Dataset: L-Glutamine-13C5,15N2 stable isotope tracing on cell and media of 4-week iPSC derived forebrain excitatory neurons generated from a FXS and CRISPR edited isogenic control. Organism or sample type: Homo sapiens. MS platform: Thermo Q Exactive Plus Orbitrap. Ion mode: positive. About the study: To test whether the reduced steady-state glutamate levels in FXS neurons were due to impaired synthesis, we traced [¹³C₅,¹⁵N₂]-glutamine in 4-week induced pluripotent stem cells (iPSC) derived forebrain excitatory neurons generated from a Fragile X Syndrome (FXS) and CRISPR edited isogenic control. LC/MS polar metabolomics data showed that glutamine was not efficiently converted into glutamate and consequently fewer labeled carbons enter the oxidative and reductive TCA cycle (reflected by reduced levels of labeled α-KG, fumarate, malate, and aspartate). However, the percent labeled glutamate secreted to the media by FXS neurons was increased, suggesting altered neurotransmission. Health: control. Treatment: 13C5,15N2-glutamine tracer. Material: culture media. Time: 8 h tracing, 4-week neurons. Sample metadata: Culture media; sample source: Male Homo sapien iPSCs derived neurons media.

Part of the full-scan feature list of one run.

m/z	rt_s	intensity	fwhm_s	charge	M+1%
200.128	379	4.5e4	17	-	-
215.077	379	4.0e4	7	-	-
146.165	380	6.7e5	13	-	-
162.050	380	6.3e5	16	-	-
159.113	380	6.0e5	28	1	10
166.072	380	3.8e5	16	-	-
152.057	380	2.1e5	32	-	-
140.082	380	2.0e5	79	-	-
188.054	380	2.0e5	17	-	-
320.143	380	1.2e5	13	-	-
288.203	380	1.1e5	22	-	-
220.133	380	8.4e4	100	-	-
94.066	380	7.8e4	49	-	-
245.101	380	6.4e4	71	-	-
165.102	380	5.9e4	64	-	-
167.118	380	5.8e4	36	-	-
237.052	380	5.7e4	16	-	-
122.100	380	5.7e4	16	-	-
133.080	380	5.6e4	51	-	-
336.120	380	4.9e4	9	-	-
195.113	380	4.7e4	16	-	-
286.958	380	4.5e4	42	-	-
172.112	380	4.3e4	12	-	-
429.279	380	4.2e4	10	-	-
101.035	380	3.8e4	14	-	-
263.146	382	2.2e5	62	-	-
217.118	382	6.7e4	25	-	-
269.211	382	6.4e4	49	-	-
212.106	382	6.1e4	33	-	-
152.107	382	4.7e4	15	-	-
239.128	382	4.5e4	16	-	-
300.195	382	4.5e4	14	-	-
193.109	382	4.3e4	23	-	-
89.108	383	5.2e5	81	-	-
118.071	383	3.4e5	6	-	-
284.099	383	1.9e5	16	-	-
277.199	383	1.8e5	104	-	-
223.075	383	1.1e5	20	-	-
163.098	383	9.2e4	77	-	-
339.195	383	8.5e4	12	-	-
